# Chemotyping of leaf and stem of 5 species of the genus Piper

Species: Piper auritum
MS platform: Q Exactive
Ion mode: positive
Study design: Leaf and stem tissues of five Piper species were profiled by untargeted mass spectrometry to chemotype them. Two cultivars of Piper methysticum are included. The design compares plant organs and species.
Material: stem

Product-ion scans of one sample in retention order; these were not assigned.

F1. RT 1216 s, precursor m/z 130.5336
77.999 15
87.005 100
96.010 8
99.014 3
110.020 5
113.964 28

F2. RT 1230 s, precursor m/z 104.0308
58.066 100
60.082 11
60.958 10
62.061 6
69.034 15
73.065 5
81.015 8
86.061 31
87.045 95
90.020 4

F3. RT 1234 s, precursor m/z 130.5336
77.999 17
87.005 100
96.010 8
110.020 4
113.964 27

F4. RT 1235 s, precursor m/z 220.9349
59.050 17
87.045 25
90.977 100
101.060 8

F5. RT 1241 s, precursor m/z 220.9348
59.050 12
87.045 20
90.977 100
101.060 6

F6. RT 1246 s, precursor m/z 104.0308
58.066 100
60.082 12
60.958 11
62.061 5
69.034 16
81.015 11
86.061 37
87.045 92

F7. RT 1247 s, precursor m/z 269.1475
59.050 4
64.017 4
80.948 23
95.086 3
121.102 3
133.950 5
133.959 4
166.048 100
195.074 4
233.191 3
251.201 11
269.148 37

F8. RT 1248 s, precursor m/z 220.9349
59.050 14
87.045 19
90.977 100
101.060 8

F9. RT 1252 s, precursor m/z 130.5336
77.999 17
87.005 100
96.010 8
99.014 3
110.020 5
113.964 29

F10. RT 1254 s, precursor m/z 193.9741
57.071 7
58.066 24
59.050 38
60.053 21
67.969 4
77.876 4
95.086 10
101.060 19
108.962 33
111.969 11
112.007 4
114.079 5
121.065 7
127.940 4
130.017 64
132.903 5
135.044 62
141.970 33
142.979 22
148.028 19
152.947 44
156.958 6
170.959 51
170.973 100
177.111 4

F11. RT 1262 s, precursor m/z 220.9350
59.050 14
87.045 20
90.977 100
101.060 8

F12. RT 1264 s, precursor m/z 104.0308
58.066 96
60.082 9
60.958 11
62.061 9
69.034 17
81.015 10
86.061 31
87.045 100
90.020 6

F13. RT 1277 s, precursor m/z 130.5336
77.999 16
87.005 100
96.010 8
99.014 3
110.020 5
113.964 26

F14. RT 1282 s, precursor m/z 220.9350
59.050 17
87.045 26
90.977 100
101.060 9

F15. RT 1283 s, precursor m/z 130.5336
77.999 16
87.005 100
96.010 7
110.021 5
113.964 26

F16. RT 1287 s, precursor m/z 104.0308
58.066 100
60.082 11
60.958 16
62.061 7
69.034 18
81.015 10
86.061 32
87.045 98
90.020 5

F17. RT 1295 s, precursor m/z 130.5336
77.999 15
87.005 100
96.010 8
110.020 5
113.964 27

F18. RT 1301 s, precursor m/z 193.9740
50.059 4
58.066 23
59.050 60
60.053 20
64.017 8
69.023 4
101.060 27
108.962 44
111.969 11
130.017 66
135.044 80
141.970 36
142.978 18
148.028 9
152.947 36
153.033 6
170.958 51
170.973 100
177.112 7
177.998 4

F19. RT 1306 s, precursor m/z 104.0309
58.066 97
60.082 10
60.958 9
62.061 6
69.034 18
81.015 8
86.061 36
87.045 100
90.020 5

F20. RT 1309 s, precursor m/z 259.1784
161.060 23
171.081 4
199.076 7
203.107 3
209.060 5
216.078 5
218.152 100
231.102 35

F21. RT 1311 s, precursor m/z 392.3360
57.071 14
71.086 18
90.977 21
149.023 100
150.027 45
167.034 20
168.037 5
181.148 3
196.170 94
197.173 84
282.905 5
300.917 3
350.890 11

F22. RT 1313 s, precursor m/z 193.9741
58.066 20
59.050 67
60.053 10
64.016 5
87.045 5
101.060 17
107.050 6
107.961 5
108.961 47
111.968 9
130.017 70
135.044 67
141.971 30
142.978 18
148.028 6
152.948 39
170.959 48
170.973 100
176.106 5

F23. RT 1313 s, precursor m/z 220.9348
59.050 16
87.045 20
90.977 100
101.060 8

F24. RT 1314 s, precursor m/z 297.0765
72.045 14
84.960 3
100.076 100
186.923 4
204.933 5
214.918 12
232.928 49
250.939 22
255.944 4
297.076 13

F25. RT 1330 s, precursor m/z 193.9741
58.066 23
59.050 54
60.053 25
64.017 7
79.004 4
101.060 22
107.960 10
108.962 31
111.969 11
114.932 5
121.065 6
130.017 77
133.960 6
133.991 5
134.003 5
135.044 74
135.914 5
141.970 18
142.978 22
148.027 21
152.947 54
170.958 55
170.973 100
193.974 5

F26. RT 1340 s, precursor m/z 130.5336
77.999 17
87.005 100
96.010 7
110.020 4
113.964 28

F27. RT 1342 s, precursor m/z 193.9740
58.066 21
59.050 40
60.053 25
69.892 4
70.006 4
82.934 6
93.071 4
101.060 23
103.076 5
107.960 6
108.962 38
111.969 8
112.007 5
129.980 4
130.017 69
135.044 77
141.970 20
142.978 26
148.028 8
152.947 41
170.959 54
170.973 100

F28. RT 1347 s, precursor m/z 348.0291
98.985 100
174.992 20
176.989 37
252.997 26
254.994 13
331.002 30

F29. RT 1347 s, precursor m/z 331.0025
98.985 100
174.992 13
176.989 24
252.997 11
254.994 5

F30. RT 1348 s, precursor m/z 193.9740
57.034 3
58.066 19
59.050 44
60.053 22
93.070 4
95.086 7
101.060 24
107.960 6
108.962 25
111.969 6
118.095 4
129.979 5
130.017 60
133.963 5
135.044 63
135.117 5
141.970 23
142.978 15
148.027 6
152.947 35
153.032 5
170.958 51
170.973 100
185.834 4

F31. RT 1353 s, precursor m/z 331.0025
98.985 100
174.992 11
176.989 23
252.997 10
254.994 5

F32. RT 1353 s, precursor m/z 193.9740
58.066 25
59.050 52
60.053 20
101.060 36
107.960 8
108.961 44
111.969 20
112.006 6
129.979 9
130.017 81
133.954 7
135.044 71
141.970 40
142.978 13
148.028 10
152.947 44
153.033 9
170.959 43
170.973 100

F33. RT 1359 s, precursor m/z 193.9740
57.035 4
58.066 26
59.050 49
60.053 20
66.995 4
82.934 5
100.078 5
101.060 28
108.962 46
111.968 7
130.017 63
135.044 60
141.971 32
142.978 26
148.028 9
152.948 53
153.032 10
170.959 59
170.973 100
193.974 6

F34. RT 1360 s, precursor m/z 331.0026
98.985 100
174.992 12
176.989 24
252.997 9
254.994 5

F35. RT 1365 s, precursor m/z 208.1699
84.960 100
95.086 5
102.971 13
125.986 49
143.997 55
162.007 5
167.013 5
208.170 8

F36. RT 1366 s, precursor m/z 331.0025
98.985 100
174.992 12
176.989 24
252.997 9
254.994 5

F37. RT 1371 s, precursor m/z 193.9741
58.066 11
59.050 58
60.053 23
64.017 9
101.060 30
108.864 5
108.961 40
111.969 13
112.007 9
118.973 6
130.017 67
135.044 79
141.971 36
142.978 28
148.028 12
152.947 45
170.958 53
170.973 100

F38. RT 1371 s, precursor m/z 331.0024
98.985 100
174.992 11
176.989 24
252.997 10
254.994 4

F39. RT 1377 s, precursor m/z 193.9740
50.958 4
58.063 5
58.066 23
59.050 55
60.053 20
101.060 18
103.076 5
107.961 6
108.961 35
111.969 8
112.007 10
130.017 50
135.044 72
141.970 29
142.978 23
148.027 6
152.948 48
170.959 59
170.973 100

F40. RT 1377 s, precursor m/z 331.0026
98.985 100
174.992 11
176.989 22
252.997 9
254.994 5

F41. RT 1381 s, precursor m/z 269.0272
72.081 4
80.949 4
88.022 22
116.053 100
148.025 37

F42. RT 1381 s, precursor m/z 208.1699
84.960 100
102.971 14
125.986 46
143.997 60
162.007 5
167.013 7

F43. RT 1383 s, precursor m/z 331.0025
98.985 100
116.053 4
174.992 13
176.989 24
252.997 8
254.994 5

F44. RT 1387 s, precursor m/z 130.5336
77.999 16
87.005 100
96.010 7
99.014 3
110.020 4
113.964 27

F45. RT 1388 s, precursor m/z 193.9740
58.066 13
59.050 48
60.053 25
66.049 5
101.060 13
108.962 47
111.968 10
118.095 7
130.017 83
135.044 93
141.971 28
142.978 12
145.167 5
148.027 12
152.948 57
170.958 57
170.973 100
177.788 5

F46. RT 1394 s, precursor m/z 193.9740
55.057 5
58.066 24
59.050 72
60.053 30
64.016 4
73.029 6
82.934 6
87.108 4
88.901 5
101.060 31
107.960 6
108.961 48
111.969 12
130.017 92
135.044 83
141.971 30
142.978 12
148.027 12
152.948 44
170.958 68
170.973 100
184.232 6

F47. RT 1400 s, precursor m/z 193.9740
58.066 25
58.986 5
59.050 70
60.053 25
64.017 8
101.060 23
108.962 54
111.968 10
130.017 62
135.044 72
141.971 38
142.978 21
148.027 11
152.948 54
153.033 9
170.959 68
170.973 100

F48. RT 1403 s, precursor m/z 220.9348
59.050 16
87.045 23
90.977 100
101.060 8

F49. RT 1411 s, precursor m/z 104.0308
58.066 91
60.081 10
60.959 9
62.061 8
69.034 18
81.015 11
86.061 40
87.045 100
90.020 8

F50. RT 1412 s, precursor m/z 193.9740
58.066 26
59.050 53
60.053 21
64.016 9
101.060 22
107.960 8
108.962 44
111.968 10
130.017 78
135.044 65
141.971 37
142.978 28
148.027 9
152.948 45
153.033 5
170.958 48
170.973 100
177.112 6

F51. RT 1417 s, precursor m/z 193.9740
50.007 4
58.066 27
59.050 71
60.053 22
82.934 6
101.060 30
107.960 5
108.961 40
111.969 8
120.033 5
124.038 7
128.018 6
129.980 6
130.017 92
133.012 5
135.044 67
141.971 32
142.978 13
148.028 7
152.948 45
153.033 8
170.959 56
170.973 100
177.113 6
188.785 5
193.975 7
